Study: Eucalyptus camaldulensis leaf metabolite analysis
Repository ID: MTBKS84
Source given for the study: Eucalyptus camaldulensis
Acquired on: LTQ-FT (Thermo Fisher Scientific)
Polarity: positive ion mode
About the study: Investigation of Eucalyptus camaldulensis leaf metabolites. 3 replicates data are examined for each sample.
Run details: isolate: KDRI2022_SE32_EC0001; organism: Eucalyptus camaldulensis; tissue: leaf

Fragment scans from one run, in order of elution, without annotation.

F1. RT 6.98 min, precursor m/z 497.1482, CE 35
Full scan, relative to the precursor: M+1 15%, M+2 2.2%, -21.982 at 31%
- abundant, >33%: 307.118
- less abundant, 8-33%: 345.068,349.171,421.145,479.155
- low abundance, <8%: 175.052,327.161,405.160,451.287,453.201

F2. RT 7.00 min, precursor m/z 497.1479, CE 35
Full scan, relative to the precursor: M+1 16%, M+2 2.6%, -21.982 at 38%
- abundant, >33%: 307.114
- less abundant, 8-33%: 345.097,349.159,421.193,479.173
- low abundance, <8%: 175.166,327.146,405.208,451.121,453.203

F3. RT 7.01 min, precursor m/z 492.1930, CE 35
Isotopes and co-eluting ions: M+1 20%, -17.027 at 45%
- abundant, >33%: 474.718
- less abundant, 8-33%: 342.915
- low abundance, <8%: 322.896,325.082,456.895

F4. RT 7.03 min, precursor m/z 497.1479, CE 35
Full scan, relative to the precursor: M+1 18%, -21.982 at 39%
- abundant, >33%: 307.135
- less abundant, 8-33%: 345.165,349.131,421.171,479.218
- low abundance, <8%: 175.069,327.108,405.196,451.295

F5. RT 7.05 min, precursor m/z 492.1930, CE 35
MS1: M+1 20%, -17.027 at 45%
- abundant, >33%: 474.883
- less abundant, 8-33%: 330.114,342.837,474.117
- low abundance, <8%: 284.853,322.150,322.926,325.022,397.185,425.248,449.250,457.150,460.363

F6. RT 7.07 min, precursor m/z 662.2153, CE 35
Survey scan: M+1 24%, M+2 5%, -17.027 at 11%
- abundant, >33%: 287.043,305.003,322.766,478.884
- less abundant, 8-33%: 258.994,269.080,332.947,415.161,432.894,450.791,608.770,626.713
- low abundance, <8%: 241.031,251.027,303.047,389.032,496.927,591.082

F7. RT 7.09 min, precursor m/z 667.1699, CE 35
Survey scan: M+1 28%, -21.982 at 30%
- abundant, >33%: 363.134
- less abundant, 8-33%: 327.126,345.086,551.120,649.121

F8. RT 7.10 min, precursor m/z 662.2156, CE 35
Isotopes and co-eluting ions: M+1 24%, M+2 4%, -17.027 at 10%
- abundant, >33%: 287.075,305.075,478.899
- less abundant, 8-33%: 258.981,269.170,322.263,323.019,333.066,389.057,415.143,432.747,450.998,608.779,626.673
- low abundance, <8%: 241.089,496.949,590.646,625.684

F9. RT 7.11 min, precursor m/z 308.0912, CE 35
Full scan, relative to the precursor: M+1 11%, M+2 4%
- abundant, >33%: 179.036
- less abundant, 8-33%: 162.095,233.139
- low abundance, <8%: 144.018,290.072

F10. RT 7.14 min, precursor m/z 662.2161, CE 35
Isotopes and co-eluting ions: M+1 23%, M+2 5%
- abundant, >33%: 287.069,305.007,478.881
- less abundant, 8-33%: 259.045,269.020,302.954,322.318,323.055,414.957,432.931,450.996,496.867,607.977,608.858,626.626
- low abundance, <8%: 241.091,388.960,461.155

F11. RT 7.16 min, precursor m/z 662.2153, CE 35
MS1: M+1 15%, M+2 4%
- abundant, >33%: 287.001,305.045,478.852
- less abundant, 8-33%: 258.960,269.090,303.108,323.054,333.003,414.985,450.847,608.566,626.144
- low abundance, <8%: 322.352,432.949,496.975,590.910,609.224,626.999

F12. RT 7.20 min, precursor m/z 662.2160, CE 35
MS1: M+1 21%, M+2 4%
- abundant, >33%: 286.983,305.072,478.895
- less abundant, 8-33%: 259.036,269.062,322.396,323.066,415.058,432.868,450.952,590.858,608.617,626.713
- low abundance, <8%: 303.177,333.062,389.005,460.975,496.911

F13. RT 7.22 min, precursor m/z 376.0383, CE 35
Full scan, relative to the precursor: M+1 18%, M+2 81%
- abundant, >33%: 307.982

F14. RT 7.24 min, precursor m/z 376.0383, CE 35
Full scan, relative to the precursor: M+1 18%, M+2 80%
- abundant, >33%: 307.960

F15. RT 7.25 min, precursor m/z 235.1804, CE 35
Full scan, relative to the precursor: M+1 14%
- abundant, >33%: 86.087

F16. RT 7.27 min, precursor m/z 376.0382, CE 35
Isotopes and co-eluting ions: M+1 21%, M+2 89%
- abundant, >33%: 307.990

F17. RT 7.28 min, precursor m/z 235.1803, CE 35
- abundant, >33%: 86.099

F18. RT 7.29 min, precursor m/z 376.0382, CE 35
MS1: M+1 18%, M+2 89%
- abundant, >33%: 307.959

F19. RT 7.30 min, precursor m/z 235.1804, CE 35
- abundant, >33%: 86.099

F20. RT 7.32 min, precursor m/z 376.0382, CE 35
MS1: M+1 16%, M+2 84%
- abundant, >33%: 307.969

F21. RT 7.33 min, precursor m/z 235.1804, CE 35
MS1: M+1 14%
- abundant, >33%: 86.097

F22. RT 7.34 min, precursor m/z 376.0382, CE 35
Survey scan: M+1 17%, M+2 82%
- abundant, >33%: 307.977

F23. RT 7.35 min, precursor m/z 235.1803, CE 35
- abundant, >33%: 86.114

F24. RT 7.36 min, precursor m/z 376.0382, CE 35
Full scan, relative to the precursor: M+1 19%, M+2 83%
- abundant, >33%: 307.989

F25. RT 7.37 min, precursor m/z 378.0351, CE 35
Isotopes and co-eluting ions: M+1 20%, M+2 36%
- abundant, >33%: 309.973

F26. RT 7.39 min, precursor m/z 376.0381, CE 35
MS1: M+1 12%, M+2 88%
- abundant, >33%: 307.973

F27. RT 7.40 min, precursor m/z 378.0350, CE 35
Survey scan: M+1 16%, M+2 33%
- abundant, >33%: 309.966

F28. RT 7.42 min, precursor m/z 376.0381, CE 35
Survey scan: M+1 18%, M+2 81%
- abundant, >33%: 307.989

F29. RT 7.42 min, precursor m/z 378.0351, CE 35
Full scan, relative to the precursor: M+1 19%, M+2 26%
- abundant, >33%: 309.972

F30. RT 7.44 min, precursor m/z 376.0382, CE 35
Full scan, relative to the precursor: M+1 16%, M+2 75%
- abundant, >33%: 307.952

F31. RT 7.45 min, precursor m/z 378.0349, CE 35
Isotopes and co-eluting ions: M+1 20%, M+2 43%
- abundant, >33%: 309.968

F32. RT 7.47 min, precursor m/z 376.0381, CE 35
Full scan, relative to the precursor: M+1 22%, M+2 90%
- abundant, >33%: 307.997

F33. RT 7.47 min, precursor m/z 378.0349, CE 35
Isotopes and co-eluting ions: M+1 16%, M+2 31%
- abundant, >33%: 309.966

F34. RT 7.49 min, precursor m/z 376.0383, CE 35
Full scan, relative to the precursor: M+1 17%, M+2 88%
- abundant, >33%: 307.956

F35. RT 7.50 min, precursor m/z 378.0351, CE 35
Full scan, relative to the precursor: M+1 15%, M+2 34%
- abundant, >33%: 310.000

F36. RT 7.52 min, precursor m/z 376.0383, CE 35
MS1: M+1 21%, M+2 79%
- abundant, >33%: 307.977

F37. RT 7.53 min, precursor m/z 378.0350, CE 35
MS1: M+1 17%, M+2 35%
- abundant, >33%: 310.001

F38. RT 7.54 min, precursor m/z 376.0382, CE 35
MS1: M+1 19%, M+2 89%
- abundant, >33%: 307.963

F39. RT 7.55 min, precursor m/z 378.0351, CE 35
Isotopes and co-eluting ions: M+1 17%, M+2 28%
- abundant, >33%: 309.952

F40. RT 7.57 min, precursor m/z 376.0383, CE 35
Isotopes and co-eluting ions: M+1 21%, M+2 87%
- abundant, >33%: 307.985

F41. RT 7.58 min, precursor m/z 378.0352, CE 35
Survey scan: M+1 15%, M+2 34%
- abundant, >33%: 309.967

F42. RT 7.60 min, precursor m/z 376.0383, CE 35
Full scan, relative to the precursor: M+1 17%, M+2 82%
- abundant, >33%: 307.995

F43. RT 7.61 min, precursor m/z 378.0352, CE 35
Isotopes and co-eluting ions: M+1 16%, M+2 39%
- abundant, >33%: 309.975

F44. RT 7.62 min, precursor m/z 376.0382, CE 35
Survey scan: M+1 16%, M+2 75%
- abundant, >33%: 307.984

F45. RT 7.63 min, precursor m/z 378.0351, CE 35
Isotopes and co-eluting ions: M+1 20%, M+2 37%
- abundant, >33%: 309.980

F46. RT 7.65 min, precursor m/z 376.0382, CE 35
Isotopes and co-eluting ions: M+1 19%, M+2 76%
- abundant, >33%: 307.960

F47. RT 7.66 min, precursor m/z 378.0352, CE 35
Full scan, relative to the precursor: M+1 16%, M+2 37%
- abundant, >33%: 309.972

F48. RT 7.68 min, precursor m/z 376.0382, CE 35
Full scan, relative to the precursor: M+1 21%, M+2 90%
- abundant, >33%: 307.978

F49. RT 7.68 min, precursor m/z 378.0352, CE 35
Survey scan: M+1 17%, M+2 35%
- abundant, >33%: 309.971

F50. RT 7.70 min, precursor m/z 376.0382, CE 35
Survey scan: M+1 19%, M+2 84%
- abundant, >33%: 307.979

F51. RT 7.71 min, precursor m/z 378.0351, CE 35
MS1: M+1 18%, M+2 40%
- abundant, >33%: 310.001

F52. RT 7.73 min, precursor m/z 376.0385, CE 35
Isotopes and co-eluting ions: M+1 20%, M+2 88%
- abundant, >33%: 307.960

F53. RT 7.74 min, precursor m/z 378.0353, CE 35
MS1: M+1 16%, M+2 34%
- abundant, >33%: 309.958

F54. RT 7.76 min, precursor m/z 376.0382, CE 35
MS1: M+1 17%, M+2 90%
- abundant, >33%: 307.965

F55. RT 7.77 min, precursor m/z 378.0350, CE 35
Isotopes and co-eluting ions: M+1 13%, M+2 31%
- abundant, >33%: 309.947

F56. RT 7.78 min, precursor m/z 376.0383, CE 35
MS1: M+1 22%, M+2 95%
- abundant, >33%: 307.973

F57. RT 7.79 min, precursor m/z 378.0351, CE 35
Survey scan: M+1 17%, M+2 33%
- abundant, >33%: 309.978

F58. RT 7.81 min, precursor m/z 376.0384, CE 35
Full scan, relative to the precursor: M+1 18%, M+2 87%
- abundant, >33%: 307.970

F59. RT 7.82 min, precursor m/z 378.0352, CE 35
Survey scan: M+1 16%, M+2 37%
- abundant, >33%: 309.974

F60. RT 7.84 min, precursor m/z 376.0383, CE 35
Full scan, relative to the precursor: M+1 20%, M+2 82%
- abundant, >33%: 307.958

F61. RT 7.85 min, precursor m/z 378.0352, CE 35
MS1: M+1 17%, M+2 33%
- abundant, >33%: 309.964

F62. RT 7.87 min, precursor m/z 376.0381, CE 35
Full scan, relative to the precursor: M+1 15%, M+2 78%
- abundant, >33%: 307.972

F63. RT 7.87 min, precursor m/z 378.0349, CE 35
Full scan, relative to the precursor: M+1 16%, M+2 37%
- abundant, >33%: 309.942

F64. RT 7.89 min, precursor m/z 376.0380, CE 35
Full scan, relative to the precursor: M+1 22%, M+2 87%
- abundant, >33%: 307.970

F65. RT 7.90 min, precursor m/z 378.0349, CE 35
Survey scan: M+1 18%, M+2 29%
- abundant, >33%: 310.005

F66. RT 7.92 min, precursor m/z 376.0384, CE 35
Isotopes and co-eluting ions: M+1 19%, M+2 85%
- abundant, >33%: 307.978

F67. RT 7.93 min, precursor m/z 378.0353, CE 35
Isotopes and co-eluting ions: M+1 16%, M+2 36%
- abundant, >33%: 309.963

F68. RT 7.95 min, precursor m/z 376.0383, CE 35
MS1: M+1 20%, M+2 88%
- abundant, >33%: 307.965

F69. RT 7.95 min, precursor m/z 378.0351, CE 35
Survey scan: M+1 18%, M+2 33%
- abundant, >33%: 309.964

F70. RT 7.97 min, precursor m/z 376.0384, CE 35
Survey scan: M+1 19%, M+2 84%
- abundant, >33%: 307.949

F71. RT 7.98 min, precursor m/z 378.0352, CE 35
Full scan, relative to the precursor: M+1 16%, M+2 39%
- abundant, >33%: 309.984

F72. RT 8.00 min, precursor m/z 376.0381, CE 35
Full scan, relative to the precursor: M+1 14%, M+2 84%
- abundant, >33%: 307.946

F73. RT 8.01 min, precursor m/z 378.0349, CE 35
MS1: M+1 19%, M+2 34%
- abundant, >33%: 309.957

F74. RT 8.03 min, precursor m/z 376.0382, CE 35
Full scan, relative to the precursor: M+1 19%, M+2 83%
- abundant, >33%: 307.928
